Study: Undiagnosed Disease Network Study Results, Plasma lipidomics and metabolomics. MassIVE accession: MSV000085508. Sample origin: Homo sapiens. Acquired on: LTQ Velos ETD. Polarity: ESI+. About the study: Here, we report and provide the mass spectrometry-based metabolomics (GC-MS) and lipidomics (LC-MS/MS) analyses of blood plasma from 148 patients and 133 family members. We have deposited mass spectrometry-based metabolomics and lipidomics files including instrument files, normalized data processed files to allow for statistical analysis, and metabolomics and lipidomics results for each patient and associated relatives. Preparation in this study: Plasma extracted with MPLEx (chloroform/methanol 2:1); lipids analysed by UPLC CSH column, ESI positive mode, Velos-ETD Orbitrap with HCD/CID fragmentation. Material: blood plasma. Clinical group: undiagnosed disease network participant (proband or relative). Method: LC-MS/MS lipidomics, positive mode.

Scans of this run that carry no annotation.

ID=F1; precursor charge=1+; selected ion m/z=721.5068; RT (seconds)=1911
#m/z  abundance
475.0884  294
517.3201  255
531.2665  230
591.3459  438
632.7575  301
633.4493  299
647.4392  672
661.4966  581
663.5200  508
675.7000  238
689.5457  312
702.6381  446
703.5750  1000
704.4066  457
$$$$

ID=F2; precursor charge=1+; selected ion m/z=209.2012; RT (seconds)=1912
#m/z  abundance
109.1288  67
112.9987  75
139.1721  448
149.0302  594
151.0440  103
152.1145  96
152.9598  108
163.1353  97
166.0895  92
167.0512  381
177.1700  86
181.1661  91
182.1281  470
191.0131  1000
$$$$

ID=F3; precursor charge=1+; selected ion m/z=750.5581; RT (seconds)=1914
#m/z  abundance
607.3414  132
663.3417  1000
665.2369  49
674.5957  26
687.2552  27
690.1120  64
691.1185  30
692.3600  74
716.3693  27
718.3356  38
731.4902  80
732.6214  237
733.5669  54
750.5552  282
$$$$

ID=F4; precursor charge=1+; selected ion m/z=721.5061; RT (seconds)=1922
#m/z  abundance
311.1677  138
441.2892  136
591.2570  272
633.2448  282
647.5151  273
659.8020  115
661.2474  490
663.3228  328
687.4047  125
689.4116  151
702.6437  311
703.5444  653
704.4785  302
721.5070  1000
$$$$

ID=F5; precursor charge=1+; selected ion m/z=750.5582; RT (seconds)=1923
#m/z  abundance
416.1689  36
607.3416  109
626.5250  31
662.5911  160
663.3512  1000
665.3048  39
690.5079  52
692.1558  65
701.5803  32
714.4733  58
715.5901  57
731.7592  97
732.5336  186
733.4832  63
$$$$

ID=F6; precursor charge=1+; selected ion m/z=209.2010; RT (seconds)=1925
#m/z  abundance
125.0861  35
135.1701  37
139.1178  305
148.9849  584
152.0440  35
153.0741  132
163.0476  109
165.1095  43
167.1470  282
168.0116  35
177.1844  79
182.1967  543
189.8545  38
191.0872  1000
$$$$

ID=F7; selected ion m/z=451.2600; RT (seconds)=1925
#m/z  abundance
109.1008  548
123.0414  1000
123.0805  604
123.1171  377
137.0566  654
151.0734  351
181.0823  364
193.0836  589
197.0781  530
211.0946  938
220.8229  395
271.1174  683
404.1353  354
433.3331  493
$$$$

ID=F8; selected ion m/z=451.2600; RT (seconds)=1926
#m/z  abundance
283.0748  69
303.1615  98
321.2339  72
333.1483  71
363.3065  95
377.1740  111
391.2229  286
392.3784  86
393.2687  80
415.3165  136
419.1205  159
432.3020  194
433.2674  1000
434.2755  211
$$$$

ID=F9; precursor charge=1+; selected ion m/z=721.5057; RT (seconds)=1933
#m/z  abundance
311.1484  149
531.1754  157
591.2015  260
633.3738  214
645.2264  146
647.2828  161
660.6482  146
661.4266  609
663.4888  275
675.2832  180
688.9450  158
702.6847  386
703.6191  1000
704.6560  266
$$$$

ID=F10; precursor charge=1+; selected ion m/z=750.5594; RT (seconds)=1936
#m/z  abundance
607.4429  128
620.3445  32
639.3439  41
662.3694  65
663.3586  1000
665.4153  44
690.4859  82
692.5538  68
714.7943  45
716.1393  72
718.5642  32
731.7318  69
732.5619  296
733.3682  127
$$$$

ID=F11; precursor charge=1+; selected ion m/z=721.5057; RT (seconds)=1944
#m/z  abundance
477.1619  173
531.2673  153
591.3354  198
633.4072  248
645.3925  146
647.3093  272
660.8767  172
661.5382  374
663.5145  227
685.6033  171
689.4583  186
702.7390  438
703.6313  1000
704.6540  251
$$$$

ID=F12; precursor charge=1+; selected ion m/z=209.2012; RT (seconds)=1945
#m/z  abundance
100.0785  182
113.0836  62
139.1126  316
148.9704  539
151.0790  175
152.1444  49
153.1715  76
163.0964  83
167.0040  323
173.0868  59
176.9765  71
181.2249  78
190.9966  1000
192.1296  83
$$$$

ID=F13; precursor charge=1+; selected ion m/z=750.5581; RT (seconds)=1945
#m/z  abundance
95.0694  53
102.0264  54
188.9040  63
197.0174  54
209.0835  56
268.8439  55
464.7302  54
465.0624  70
495.2644  468
551.3287  1000
557.0870  65
607.3909  636
639.1388  59
663.4647  145
$$$$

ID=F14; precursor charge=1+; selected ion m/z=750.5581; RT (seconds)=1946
#m/z  abundance
607.3011  95
620.3654  37
626.5427  46
632.0179  32
662.6898  136
663.4152  1000
687.3780  38
690.5592  60
692.4897  53
715.6494  57
718.6038  63
732.3547  271
733.5129  93
741.2684  50
$$$$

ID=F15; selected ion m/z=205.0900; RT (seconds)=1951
#m/z  abundance
104.0755  237
105.0505  70
121.0642  77
135.0639  124
145.0869  73
147.1059  71
149.0422  1000
159.1386  184
160.8777  319
163.2097  426
164.0449  179
177.2161  100
187.1438  424
188.1206  51
$$$$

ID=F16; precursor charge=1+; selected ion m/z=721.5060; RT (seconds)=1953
#m/z  abundance
123.0417  949
137.0576  560
181.0838  834
195.0993  524
197.0784  1000
211.0945  531
237.1110  296
239.1266  296
253.1402  477
255.1217  706
269.1364  350
311.1467  395
313.1606  272
371.1654  274
$$$$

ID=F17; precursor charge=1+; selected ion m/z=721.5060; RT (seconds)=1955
#m/z  abundance
269.1213  140
387.1176  146
427.3381  146
531.2963  143
591.3213  311
633.4583  239
661.4221  722
663.5118  150
685.6722  142
687.4188  153
689.5373  147
702.7477  475
703.6131  1000
704.6156  169
$$$$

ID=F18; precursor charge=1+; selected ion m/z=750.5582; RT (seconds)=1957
#m/z  abundance
590.5988  32
607.5193  111
620.3701  35
662.3779  108
663.4247  1000
665.4638  44
687.5649  33
690.4332  83
691.5218  27
692.5956  45
718.6084  46
731.6035  44
732.6069  185
733.5908  104
$$$$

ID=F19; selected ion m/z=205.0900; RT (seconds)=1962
#m/z  abundance
104.0662  50
105.1093  53
109.1279  42
123.0930  81
133.1733  48
145.0528  115
147.1703  47
148.9725  1000
159.1292  109
161.1942  68
164.0156  419
177.2302  70
187.1833  286
188.0068  80
$$$$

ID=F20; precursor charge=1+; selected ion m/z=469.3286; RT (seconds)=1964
#m/z  abundance
281.2470  40
323.1531  37
329.1698  161
339.1865  39
381.0985  62
395.2939  49
409.2693  101
410.1504  208
411.2354  67
437.3154  35
450.4865  73
451.4220  199
452.3043  120
469.3344  1000
$$$$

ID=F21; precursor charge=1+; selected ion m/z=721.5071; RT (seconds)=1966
#m/z  abundance
311.1684  199
517.2812  168
531.2422  259
591.2107  340
629.3549  155
633.2652  349
647.3019  189
661.5164  513
665.0325  182
685.0656  216
689.5070  286
702.6284  242
703.5626  1000
704.5696  374
$$$$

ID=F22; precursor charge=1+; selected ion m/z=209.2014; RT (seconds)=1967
#m/z  abundance
100.1277  181
109.0783  72
110.1354  63
135.0530  57
139.0534  378
148.9311  789
153.1479  94
163.1161  75
166.9728  460
167.9291  74
177.1260  64
182.1295  333
191.0043  1000
192.1339  51
$$$$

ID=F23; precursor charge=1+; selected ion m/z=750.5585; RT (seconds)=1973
#m/z  abundance
123.0420  80
181.0176  64
211.9210  65
249.8479  61
378.1866  62
379.1216  64
456.4494  63
495.2650  514
551.3290  1000
561.0449  60
572.1158  70
605.5322  68
607.3904  755
663.4517  132
$$$$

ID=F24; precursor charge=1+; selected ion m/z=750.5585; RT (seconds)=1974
#m/z  abundance
520.4598  29
607.5096  69
626.6830  49
663.4193  1000
665.2133  79
690.5051  55
692.4868  54
700.6570  28
715.1622  60
716.4479  49
717.9602  42
731.7136  57
732.5542  176
733.6407  46
$$$$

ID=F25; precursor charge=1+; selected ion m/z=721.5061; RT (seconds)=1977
#m/z  abundance
531.1358  531
575.2150  345
591.2297  296
633.3727  775
647.2783  646
658.3877  231
660.6768  266
661.5103  636
663.4139  373
675.5820  252
689.3380  415
702.7556  535
703.5668  1000
704.4507  438
$$$$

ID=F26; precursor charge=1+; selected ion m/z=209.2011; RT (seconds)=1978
#m/z  abundance
124.0632  51
134.9339  118
138.9960  325
148.9846  582
151.0486  142
152.0612  129
153.1366  99
163.0321  125
165.0682  71
166.9544  415
173.1475  56
177.0910  94
182.1375  395
191.0564  1000
$$$$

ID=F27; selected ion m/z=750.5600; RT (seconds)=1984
#m/z  abundance
98.9939  66
102.1281  65
123.0417  78
233.0761  66
313.3091  66
372.7631  60
495.2653  187
551.3298  709
574.2269  59
607.3924  1000
626.5795  109
627.6959  59
663.4543  415
707.4363  61
$$$$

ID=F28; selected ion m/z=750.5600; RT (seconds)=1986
#m/z  abundance
562.1907  28
607.1635  93
620.4080  28
663.3437  1000
665.1777  49
676.5132  41
690.6147  46
692.3472  38
714.4586  28
715.6075  25
716.3700  27
731.7557  59
732.6032  207
733.4302  79
$$$$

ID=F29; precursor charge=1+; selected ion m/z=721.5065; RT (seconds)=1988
#m/z  abundance
253.1139  152
367.2660  137
515.1913  147
573.2114  152
591.2404  300
633.3853  246
647.2798  288
661.2757  563
663.2062  314
675.4822  197
689.4321  282
702.5391  300
703.4912  1000
704.4650  310
$$$$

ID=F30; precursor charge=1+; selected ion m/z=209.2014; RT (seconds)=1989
#m/z  abundance
100.1230  151
110.1104  64
122.9031  75
138.9865  358
148.9662  614
152.1038  72
153.0888  61
163.1396  75
166.0228  65
167.1032  400
177.1517  60
182.1579  362
191.0268  1000
192.0722  131
$$$$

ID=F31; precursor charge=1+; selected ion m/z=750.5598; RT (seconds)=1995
#m/z  abundance
109.0995  53
123.0420  106
126.0005  66
279.3410  63
284.2966  57
289.9276  67
458.8493  62
479.7281  61
495.2668  461
551.3292  1000
607.3921  667
663.4571  152
$$$$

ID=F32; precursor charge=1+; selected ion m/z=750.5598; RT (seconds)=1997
#m/z  abundance
607.4020  128
618.2048  28
626.6230  26
662.5408  77
663.3399  1000
665.1644  70
676.4417  40
690.4342  102
692.2361  40
693.2861  38
706.3787  36
731.9592  127
732.7693  198
733.6016  59
$$$$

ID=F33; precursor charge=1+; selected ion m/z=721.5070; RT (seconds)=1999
#m/z  abundance
325.1288  98
517.2093  99
533.4387  101
575.2426  117
591.2985  216
633.3313  174
636.3703  93
647.3907  179
661.4294  333
663.5783  138
675.6298  123
685.5245  105
703.2690  1000
704.3530  213
$$$$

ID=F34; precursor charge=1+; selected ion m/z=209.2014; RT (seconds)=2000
#m/z  abundance
100.0348  186
113.0807  72
139.0645  260
148.9245  640
151.0536  129
152.0694  82
153.0864  86
163.1049  126
166.9933  442
167.9066  86
177.1534  75
182.2022  568
190.9883  1000
192.1443  91
$$$$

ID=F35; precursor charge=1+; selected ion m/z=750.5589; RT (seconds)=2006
#m/z  abundance
98.9724  55
99.0807  65
123.0412  115
211.0930  74
292.0705  72
407.9973  59
461.0490  57
495.2668  564
551.3282  1000
568.9977  71
575.0370  76
594.1861  66
607.3923  617
663.4553  123
$$$$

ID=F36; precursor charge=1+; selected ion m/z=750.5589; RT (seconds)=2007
#m/z  abundance
607.2559  80
620.3882  30
626.5234  52
663.2968  1000
664.0233  44
665.1211  51
689.6884  30
690.7046  74
692.4113  83
714.7482  32
718.4030  46
731.9295  138
732.7310  109
733.7339  137
$$$$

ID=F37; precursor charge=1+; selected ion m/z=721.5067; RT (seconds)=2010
#m/z  abundance
325.0496  108
359.1328  106
531.1776  102
590.2855  115
591.3083  265
633.1393  369
647.2745  296
661.3093  535
663.4456  232
675.5356  144
689.3019  168
702.6253  378
703.5496  1000
704.5161  253
$$$$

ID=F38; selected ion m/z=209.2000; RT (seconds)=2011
#m/z  abundance
112.9985  83
134.9761  48
139.0656  227
149.0318  643
151.0600  109
153.1059  64
163.1181  55
165.1327  53
166.2102  57
167.0459  331
176.9926  42
182.1569  506
191.0234  1000
191.9695  77
$$$$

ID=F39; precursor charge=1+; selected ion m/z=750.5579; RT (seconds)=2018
#m/z  abundance
607.3889  109
662.3177  70
663.3679  1000
665.1578  34
674.3635  46
676.5095  44
689.3060  33
690.3626  93
692.5168  57
714.2667  37
718.5607  36
731.7440  70
732.6683  185
733.6171  42
$$$$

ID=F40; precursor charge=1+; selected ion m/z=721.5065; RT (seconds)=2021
#m/z  abundance
311.2148  200
499.3911  285
591.4247  407
633.4515  549
636.3484  282
645.4686  199
647.3577  534
661.0009  434
661.6677  681
663.1536  344
685.6470  215
689.5677  321
702.8497  816
703.6692  1000
$$$$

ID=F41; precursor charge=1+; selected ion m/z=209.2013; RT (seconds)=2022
#m/z  abundance
100.1096  72
139.0998  285
149.0069  701
149.8665  50
151.0658  135
152.1259  59
153.0781  172
163.1485  60
166.1862  69
167.0767  367
168.0390  54
176.9857  156
182.1970  394
191.0824  1000
$$$$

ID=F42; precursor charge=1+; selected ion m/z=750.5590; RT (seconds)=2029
#m/z  abundance
607.4326  124
662.6620  84
663.4629  1000
665.4003  57
676.1294  59
690.3953  46
691.7194  52
692.5676  106
714.5575  52
715.6272  46
718.4925  41
731.9008  99
732.6818  245
733.6705  102
$$$$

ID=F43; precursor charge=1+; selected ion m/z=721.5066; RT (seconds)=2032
#m/z  abundance
311.0630  114
397.2043  109
591.2261  247
633.2994  205
647.3318  301
660.6180  137
661.3996  466
663.4692  277
685.4061  130
689.4849  126
702.6798  332
703.5466  849
704.5361  197
721.5021  1000
$$$$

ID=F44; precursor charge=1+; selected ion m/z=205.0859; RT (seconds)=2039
#m/z  abundance
100.1230  59
103.9435  54
105.0471  168
113.1013  156
135.0482  89
144.9325  113
149.0403  1000
159.1099  123
161.1685  88
163.1832  238
164.0275  188
168.9202  130
187.2212  212
187.9891  51
$$$$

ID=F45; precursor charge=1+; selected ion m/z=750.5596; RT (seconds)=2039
#m/z  abundance
123.0418  121
181.0830  102
195.0994  88
197.0773  122
283.3342  74
495.2651  559
504.9284  75
521.0341  66
545.3602  71
551.3294  1000
580.2289  69
607.3895  685
660.6783  75
663.4514  112
$$$$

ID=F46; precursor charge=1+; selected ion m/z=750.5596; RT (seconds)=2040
#m/z  abundance
607.3323  54
626.6056  37
663.3157  1000
665.2670  38
676.3956  38
690.2575  78
691.3515  34
692.3770  91
714.5641  34
716.3835  38
718.4712  83
731.4371  67
732.5021  165
733.4575  95
$$$$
